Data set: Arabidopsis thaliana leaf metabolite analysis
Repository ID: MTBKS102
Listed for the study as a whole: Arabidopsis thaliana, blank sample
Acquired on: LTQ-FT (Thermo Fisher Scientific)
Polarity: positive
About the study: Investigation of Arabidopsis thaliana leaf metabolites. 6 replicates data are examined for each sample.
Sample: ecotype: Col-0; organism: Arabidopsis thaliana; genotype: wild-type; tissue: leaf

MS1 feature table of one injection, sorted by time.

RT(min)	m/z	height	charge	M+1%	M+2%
21.86	414.161	7.2e5	1	2	9
21.86	415.165	1.1e5	-	-	-
21.86	1102.392	9.8e4	1	50	20
21.86	929.255	7.0e4	1	35	-
21.86	1009.213	6.0e4	1	42	-
21.86	1041.148	4.7e4	-	-	-
21.87	1102.699	1.1e5	-	-	-
21.87	532.065	6.3e4	-	-	-
21.89	511.145	1.7e5	1	14	14
21.89	1118.722	8.3e4	1	62	-
21.93	1057.472	5.8e4	-	-	-
21.96	376.038	1.0e5	-	-	-
22.13	235.181	1.5e5	1	18	-
22.14	308.001	4.9e4	1	14	-
22.16	235.180	1.7e5	1	16	-
22.22	235.181	1.4e5	1	17	-
22.31	309.998	6.6e4	-	-	-
22.31	308.001	6.0e4	-	-	-
22.34	378.037	7.2e4	-	-	-
22.40	810.414	1.2e5	-	-	-
22.45	235.181	1.6e5	-	-	-
22.71	235.181	1.6e5	-	-	-
22.75	235.181	1.3e5	-	-	-
22.80	235.181	1.6e5	1	19	-
22.80	378.035	9.9e4	-	-	-
22.94	1103.700	6.0e4	-	-	-
22.95	1123.678	4.0e5	-	-	-
22.95	1124.625	5.5e4	-	-	-
22.98	811.418	4.8e4	-	-	-
23.04	235.180	1.7e5	-	-	-
23.15	235.181	1.5e5	-	-	-
23.25	1101.696	1.7e5	-	-	-
23.28	369.111	2.3e5	1	17	-
23.28	466.095	1.0e5	-	-	-
23.28	839.155	4.3e4	-	-	-
23.32	952.103	4.8e4	-	-	-
23.33	817.173	7.7e4	1	32	-
23.33	528.042	4.9e4	-	-	-
23.42	235.180	1.5e5	-	-	-
23.42	308.001	7.0e4	-	-	-
23.57	309.999	4.3e4	-	-	-
23.62	309.998	7.5e4	1	11	-
23.68	308.002	5.4e4	-	-	-
23.82	235.181	1.6e5	1	17	-
23.82	595.166	6.7e4	1	39	-
23.82	763.205	5.9e4	1	38	-
23.83	741.223	5.9e5	1	36	8
23.83	376.039	8.3e4	-	-	-
23.89	309.998	6.6e4	-	-	-
24.15	309.999	6.1e4	-	-	-
24.15	308.001	5.9e4	-	-	-
24.29	235.180	1.7e5	-	-	-
24.41	309.999	4.7e4	-	-	-
24.46	235.181	1.5e5	1	17	-
24.53	700.281	7.2e4	1	40	-
24.55	1124.681	2.7e5	-	-	-
24.67	378.036	6.2e4	-	-	-
24.72	235.181	1.7e5	1	17	-
24.72	309.998	7.2e4	-	-	-
24.73	308.002	4.5e4	-	-	-
24.94	309.998	5.3e4	-	-	-
25.00	235.181	1.7e5	-	-	-
25.02	487.192	1.1e5	1	26	-
25.08	1125.684	1.1e5	-	-	-
25.11	309.999	5.8e4	-	-	-
25.16	1126.688	4.3e4	-	-	-
25.20	409.183	4.6e4	-	-	-
25.20	387.201	4.4e4	-	-	-
25.31	235.181	1.6e5	-	-	-
25.49	309.998	7.7e4	-	-	-
25.49	1343.349	6.2e4	-	-	-
25.54	235.180	1.7e5	-	-	-
25.63	235.181	1.4e5	1	26	-
25.63	309.998	7.4e4	-	-	-
25.83	308.002	6.2e4	1	18	10
25.84	235.181	1.7e5	-	-	-
26.19	309.998	6.6e4	-	-	-
26.27	953.281	4.8e4	-	-	-
26.39	235.181	1.7e5	1	14	-
26.43	877.194	7.7e4	1	39	-
26.45	399.122	1.9e5	1	19	-
26.45	496.105	6.4e4	-	-	-
26.50	309.998	6.9e4	1	12	37
26.56	235.181	1.5e5	-	-	-
26.57	376.039	1.0e5	-	-	-
26.59	309.998	6.5e4	-	-	-
26.65	308.001	7.5e4	-	-	-
26.68	235.181	1.6e5	1	14	-
26.77	235.181	1.4e5	1	26	-
26.86	967.689	6.2e4	-	-	-
26.92	967.489	6.6e4	-	-	-
26.92	967.288	5.8e4	-	-	-
26.97	235.181	1.4e5	-	-	-
27.01	235.180	1.7e5	-	-	-
27.13	595.166	3.2e5	1	30	5
27.13	235.181	1.7e5	-	-	-
27.15	309.998	7.3e4	-	-	-
27.29	235.180	1.7e5	-	-	-
27.39	345.116	4.7e4	-	-	-
27.41	340.160	8.7e4	-	-	-
27.42	235.181	1.5e5	-	-	-
27.52	309.998	7.8e4	-	-	-
27.67	235.181	1.7e5	-	-	-
27.77	309.999	6.2e4	1	23	-
27.85	309.998	7.7e4	-	-	-
27.97	235.180	1.7e5	-	-	-
28.02	235.181	1.5e5	-	-	-
28.05	378.035	1.1e5	-	-	-
28.06	235.180	1.7e5	-	-	-
28.12	235.181	1.6e5	1	18	-
28.14	308.001	6.0e4	-	-	-
28.21	309.998	7.3e4	-	-	-
28.26	235.180	1.7e5	-	-	-
28.34	235.181	1.5e5	-	-	-
28.44	308.001	6.2e4	-	-	-
28.56	235.181	1.7e5	1	20	-
28.61	235.181	1.3e5	1	27	-
28.62	309.998	7.9e4	-	-	-
28.62	308.001	7.2e4	-	-	-
28.67	235.180	1.7e5	1	14	-
28.78	235.181	1.6e5	-	-	-
28.78	309.998	7.0e4	-	-	-
28.96	235.181	1.8e5	-	-	-
29.04	309.998	6.6e4	-	-	-
29.17	309.998	7.4e4	-	-	-
29.26	235.181	1.6e5	-	-	-
29.34	579.171	7.2e5	1	28	4
29.34	433.113	6.8e4	-	-	-
29.37	235.181	1.7e5	-	-	-
29.37	540.244	1.1e5	1	26	-
29.52	235.181	1.9e5	-	-	-
29.52	376.039	9.0e4	-	-	-
29.63	235.181	1.8e5	1	20	-
29.80	308.001	7.2e4	-	-	-
29.80	309.998	6.9e4	-	-	-
29.92	235.180	1.8e5	-	-	-
29.98	309.998	6.2e4	-	-	-
29.99	235.181	1.8e5	1	17	-
30.18	235.181	1.8e5	-	-	-
30.30	309.999	4.7e4	-	-	-
30.34	235.180	1.8e5	1	17	-
30.43	399.122	4.9e4	-	-	-
30.46	309.998	7.5e4	-	-	-
30.48	1077.725	4.7e4	-	-	-
30.55	924.052	5.8e4	-	-	-
30.55	924.339	5.0e4	-	-	-
30.55	924.195	4.9e4	-	-	-
30.55	923.766	4.7e4	-	-	-
30.57	378.036	7.1e4	-	-	-
30.59	1077.894	6.5e4	-	-	-
30.60	1078.060	4.4e4	-	-	-
30.63	235.181	1.7e5	1	16	-
30.68	728.203	4.1e5	1	31	8
30.68	1438.372	2.1e5	1	60	25
30.68	679.151	1.1e5	1	33	-
30.68	563.140	9.6e4	1	28	-
30.68	1443.328	7.8e4	1	66	-
30.68	808.797	4.4e4	-	-	-
30.69	733.159	1.0e5	1	35	-
30.69	923.909	5.7e4	-	-	-
30.69	409.076	4.8e4	-	-	-
30.92	235.181	1.8e5	1	17	-
30.92	308.001	8.0e4	-	-	-
30.96	1406.346	4.3e4	1	88	-
30.98	309.998	7.5e4	-	-	-
30.98	409.076	4.5e4	-	-	-
30.99	701.132	6.8e4	1	31	-
30.99	1375.323	5.0e4	-	-	-
31.01	696.177	2.5e5	1	33	8
31.04	1374.319	7.0e4	-	-	-
31.21	309.999	5.3e4	-	-	-
31.22	1103.699	5.4e4	-	-	-
31.27	235.181	1.8e5	-	-	-
31.27	376.038	1.2e5	-	-	-
31.36	728.203	1.6e5	1	43	-
31.36	309.998	7.6e4	-	-	-
31.36	733.158	5.0e4	1	39	-
31.46	309.999	5.7e4	-	-	-
31.46	308.001	5.6e4	-	-	-
31.52	517.203	5.4e4	-	-	-
31.54	235.180	2.0e5	-	-	-
31.68	235.181	1.6e5	-	-	-
31.77	235.181	1.9e5	1	18	-
31.81	376.038	1.3e5	-	-	-
31.81	378.035	1.1e5	-	-	-
31.86	728.203	3.4e5	1	35	9
31.86	733.159	1.0e5	1	26	-
31.86	563.139	9.0e4	1	22	-
31.87	679.150	1.6e5	1	28	-
31.87	1438.372	1.3e5	1	77	-
31.87	1443.328	4.7e4	1	64	-
31.92	309.999	5.6e4	-	-	-
32.12	309.998	7.0e4	-	-	-
32.19	235.181	1.9e5	1	16	-
32.19	308.001	7.3e4	1	15	-
32.22	235.181	1.8e5	1	16	-
32.38	235.181	1.8e5	-	-	-
32.62	703.148	2.2e5	1	34	-
32.62	1065.210	1.0e5	-	-	-
32.62	225.076	8.2e4	-	-	-
